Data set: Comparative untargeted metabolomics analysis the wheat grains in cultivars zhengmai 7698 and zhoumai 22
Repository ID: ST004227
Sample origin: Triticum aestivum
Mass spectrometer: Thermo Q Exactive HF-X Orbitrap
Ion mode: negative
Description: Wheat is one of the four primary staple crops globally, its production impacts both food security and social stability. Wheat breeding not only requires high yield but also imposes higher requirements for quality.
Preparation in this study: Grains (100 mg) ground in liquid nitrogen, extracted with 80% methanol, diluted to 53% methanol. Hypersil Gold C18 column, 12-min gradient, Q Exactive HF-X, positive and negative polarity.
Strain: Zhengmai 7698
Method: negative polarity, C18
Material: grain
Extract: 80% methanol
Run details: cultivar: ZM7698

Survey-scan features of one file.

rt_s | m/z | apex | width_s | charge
83 | 259.0572 | 2.3e6 | 8 | -
83 | 462.1547 | 2.2e6 | 12 | -
83 | 519.1568 | 2.1e6 | 13 | -
83 | 693.2572 | 2.0e6 | 5 | -
83 | 547.1882 | 1.5e6 | 7 | -
84 | 447.1363 | 6.1e6 | 9 | -
84 | 235.0457 | 5.1e6 | 7 | -
84 | 1161.3860 | 4.2e6 | 5 | 1
84 | 486.1474 | 3.6e6 | 8 | -
84 | 163.0239 | 3.4e6 | 9 | -
84 | 691.1857 | 3.3e6 | 7 | -
84 | 548.9252 | 3.3e6 | 8 | -
84 | 188.0558 | 2.9e6 | 7 | -
84 | 471.1356 | 2.9e6 | 9 | -
84 | 1187.3463 | 2.6e6 | 9 | -
84 | 604.1822 | 2.6e6 | 8 | -
84 | 218.0665 | 2.2e6 | 8 | -
84 | 371.1196 | 2.2e6 | 12 | -
84 | 684.2636 | 2.1e6 | 2 | -
84 | 509.1988 | 2.1e6 | 10 | -
84 | 972.2989 | 2.0e6 | 10 | -
84 | 325.1142 | 1.9e6 | 8 | -
84 | 154.9976 | 1.6e6 | 6 | -
84 | 115.9236 | 1.5e6 | 5 | -
84 | 135.0174 | 8.1e6 | 12 | -
84 | 539.1773 | 7.1e6 | 8 | -
84 | 799.2368 | 6.5e6 | 21 | 1
84 | 1331.4347 | 6.4e6 | 11 | 1
84 | 323.0984 | 5.9e6 | 10 | -
84 | 503.3658 | 5.6e6 | 11 | 1
84 | 933.2948 | 5.4e6 | 10 | 1
84 | 502.9484 | 5.3e6 | 11 | -
84 | 113.0230 | 5.2e6 | 4 | -
84 | 539.3622 | 4.4e6 | 11 | -
84 | 177.0397 | 4.2e6 | 12 | -
84 | 217.0350 | 4.0e6 | 6 | -
84 | 561.1674 | 3.9e6 | 10 | -
84 | 203.1032 | 3.6e6 | 11 | -
84 | 875.2881 | 3.5e6 | 10 | -
84 | 223.0280 | 3.1e6 | 6 | -
84 | 300.9881 | 3.0e6 | 5 | -
84 | 133.0008 | 2.8e6 | 8 | -
84 | 192.0588 | 2.7e6 | 8 | -
84 | 125.7900 | 2.7e6 | 11 | -
84 | 539.0355 | 2.7e6 | 5 | -
84 | 203.0192 | 2.4e6 | 8 | -
84 | 539.2296 | 2.3e6 | 5 | -
84 | 539.2147 | 2.2e6 | 5 | -
84 | 1215.3893 | 2.2e6 | 4 | -
84 | 678.2466 | 2.1e6 | 9 | -
84 | 133.0234 | 2.0e6 | 4 | -
84 | 799.2732 | 2.0e6 | 8 | -
84 | 129.9321 | 1.9e6 | 9 | -
84 | 137.2943 | 1.8e6 | 9 | -
84 | 340.7797 | 1.7e6 | 6 | -
84 | 119.0317 | 1.6e6 | 13 | -
84 | 684.1942 | 1.6e6 | 9 | -
84 | 228.0987 | 1.4e6 | 5 | -
85 | 850.2259 | 8.2e6 | 10 | 1
85 | 1205.3602 | 7.9e6 | 9 | 1
85 | 205.0348 | 7.4e6 | 11 | -
85 | 111.9284 | 6.7e6 | 10 | -
85 | 619.1733 | 6.0e6 | 10 | -
85 | 387.1439 | 5.7e6 | 7 | -
85 | 873.2731 | 5.6e6 | 7 | -
85 | 653.2156 | 4.9e6 | 10 | -
85 | 133.0408 | 4.5e6 | 13 | -
85 | 695.2251 | 4.5e6 | 8 | -
85 | 595.1883 | 4.5e6 | 9 | 1
85 | 648.1989 | 4.3e6 | 10 | -
85 | 112.0374 | 4.2e6 | 10 | -
85 | 1035.3260 | 4.0e6 | 5 | -
85 | 664.1764 | 3.6e6 | 8 | -
85 | 827.1986 | 3.5e6 | 9 | -
85 | 549.3995 | 3.5e6 | 3 | -
85 | 387.2521 | 3.3e6 | 8 | -
85 | 133.0053 | 3.3e6 | 9 | -
85 | 145.0132 | 3.3e6 | 7 | -
85 | 967.3163 | 2.8e6 | 10 | 1
85 | 160.0606 | 2.8e6 | 5 | -
85 | 801.2494 | 2.7e6 | 11 | -
85 | 1047.3119 | 2.6e6 | 12 | -
85 | 1291.4214 | 2.5e6 | 7 | -
85 | 534.1757 | 2.5e6 | 8 | -
85 | 112.0399 | 2.4e6 | 10 | -
85 | 189.0874 | 2.3e6 | 10 | -
85 | 648.2470 | 2.2e6 | 6 | -
85 | 489.1462 | 2.2e6 | 11 | -
85 | 125.7928 | 2.1e6 | 11 | -
85 | 311.0987 | 2.0e6 | 6 | -
85 | 1197.3766 | 2.0e6 | 6 | -
85 | 131.0339 | 1.9e6 | 22 | -
85 | 112.1490 | 1.8e6 | 8 | -
85 | 137.2916 | 1.7e6 | 10 | -
85 | 129.9346 | 1.6e6 | 6 | -
85 | 463.1453 | 1.6e6 | 8 | -
85 | 640.2041 | 1.6e6 | 9 | -
85 | 254.0781 | 1.5e6 | 9 | -
85 | 398.1305 | 1.5e6 | 6 | -
85 | 589.1628 | 1.4e6 | 10 | -
86 | 503.3715 | 5.9e6 | 4 | 1
86 | 485.1510 | 5.7e6 | 6 | -
86 | 1313.4244 | 5.6e6 | 10 | 1
86 | 695.1895 | 2.9e6 | 9 | -
86 | 1475.4775 | 2.3e6 | 9 | 1
86 | 175.0240 | 2.0e6 | 12 | -
86 | 825.2531 | 2.0e6 | 12 | -
86 | 1208.3589 | 1.8e6 | 3 | -
86 | 943.2552 | 1.7e6 | 15 | -
86 | 165.0436 | 1.7e6 | 4 | -
86 | 1160.8738 | 1.7e6 | 6 | -
86 | 331.0669 | 1.5e6 | 4 | -
86 | 113.0230 | 5.3e6 | 2 | -
86 | 503.2437 | 3.7e6 | 5 | -
86 | 341.1545 | 3.6e6 | 6 | -
86 | 230.0667 | 3.2e6 | 5 | -
86 | 341.0708 | 3.1e6 | 5 | -
86 | 503.0929 | 3.0e6 | 10 | -
86 | 191.0392 | 2.5e6 | 5 | -
86 | 794.2580 | 2.0e6 | 4 | -
86 | 267.0653 | 2.0e6 | 3 | -
86 | 274.0933 | 1.8e6 | 4 | -
86 | 831.2618 | 1.7e6 | 5 | -
86 | 350.0881 | 1.6e6 | 7 | -
86 | 745.1814 | 1.5e6 | 11 | -
87 | 221.5520 | 4.3e6 | 3 | -
87 | 636.1955 | 3.7e6 | 13 | -
87 | 662.2106 | 2.8e6 | 11 | -
87 | 144.0292 | 2.5e6 | 16 | -
87 | 1131.3733 | 2.3e6 | 9 | -
87 | 611.1457 | 2.1e6 | 11 | -
87 | 723.1734 | 1.8e6 | 10 | -
87 | 1189.3496 | 1.3e6 | 5 | -
87 | 241.0352 | 5.3e6 | 5 | -
87 | 144.0445 | 4.4e6 | 5 | -
87 | 764.1925 | 2.0e6 | 19 | -
87 | 1146.8495 | 1.5e6 | 9 | -
88 | 133.0072 | 4.3e6 | 14 | -
88 | 690.2105 | 4.0e6 | 12 | -
88 | 130.0498 | 2.1e6 | 8 | -
88 | 123.0077 | 1.9e6 | 201 | -
88 | 541.0869 | 1.8e6 | 4 | -
88 | 116.0058 | 1.7e6 | 15 | -
88 | 707.2732 | 3.3e6 | 9 | -
88 | 182.0452 | 2.5e6 | 10 | -
88 | 665.1476 | 2.3e6 | 9 | -
88 | 341.1678 | 2.2e6 | 6 | -
88 | 197.0449 | 2.0e6 | 5 | -
88 | 114.0297 | 1.8e6 | 3 | -
88 | 503.2672 | 1.7e6 | 6 | -
89 | 142.0499 | 6.0e6 | 10 | -
89 | 133.0083 | 5.3e6 | 2 | -
89 | 387.0913 | 4.8e6 | 4 | -
89 | 341.1405 | 4.5e6 | 10 | -
89 | 341.1614 | 4.2e6 | 8 | -
89 | 341.0632 | 3.7e6 | 6 | -
89 | 503.2557 | 3.3e6 | 7 | -
89 | 133.0213 | 3.0e6 | 3 | -
89 | 153.0547 | 2.9e6 | 5 | -
89 | 341.0430 | 2.5e6 | 8 | -
89 | 637.2166 | 2.5e6 | 13 | -
89 | 1146.3456 | 2.0e6 | 9 | -
89 | 976.2918 | 1.8e6 | 9 | -
89 | 845.1842 | 1.6e6 | 6 | -
89 | 116.0705 | 1.6e6 | 10 | -
90 | 341.2320 | 4.5e6 | 5 | -
90 | 528.1569 | 2.6e6 | 8 | -
90 | 1137.3435 | 1.8e6 | 5 | -
90 | 1308.3998 | 1.6e6 | 6 | -
90 | 586.0479 | 1.4e6 | 9 | -
90 | 806.7021 | 1.3e6 | 5 | -
90 | 1056.3147 | 3.4e6 | 6 | 2
90 | 621.0978 | 1.3e6 | 7 | -
91 | 309.1123 | 5.1e6 | 10 | -
91 | 579.1780 | 3.1e6 | 18 | -
91 | 1105.3066 | 2.8e6 | 13 | 1
91 | 1191.3646 | 1.5e6 | 13 | -
91 | 504.2095 | 1.4e6 | 5 | -
91 | 1179.3047 | 1.2e6 | 8 | -
91 | 691.2138 | 1.1e6 | 10 | -
91 | 763.1897 | 7.0e6 | 22 | -
91 | 975.2894 | 4.3e6 | 7 | -
91 | 417.1253 | 3.6e6 | 14 | -
91 | 894.2626 | 3.6e6 | 8 | 2
91 | 813.2366 | 2.7e6 | 6 | 2
91 | 975.7911 | 2.5e6 | 8 | -
91 | 1061.2495 | 2.1e6 | 10 | -
91 | 341.0703 | 2.0e6 | 5 | -
91 | 736.1371 | 1.9e6 | 12 | -
91 | 804.2301 | 1.8e6 | 9 | 2
91 | 737.2364 | 1.7e6 | 4 | -
91 | 1227.8779 | 1.4e6 | 4 | -
91 | 261.0074 | 1.3e6 | 6 | -
91 | 340.7826 | 1.1e6 | 5 | -
92 | 133.0196 | 4.7e6 | 13 | -
92 | 471.0758 | 1.6e6 | 12 | -
92 | 441.0907 | 1.3e6 | 6 | -
92 | 675.1384 | 2.2e6 | 14 | -
92 | 748.1008 | 1.3e6 | 9 | -
92 | 1076.3210 | 1.1e6 | 12 | -
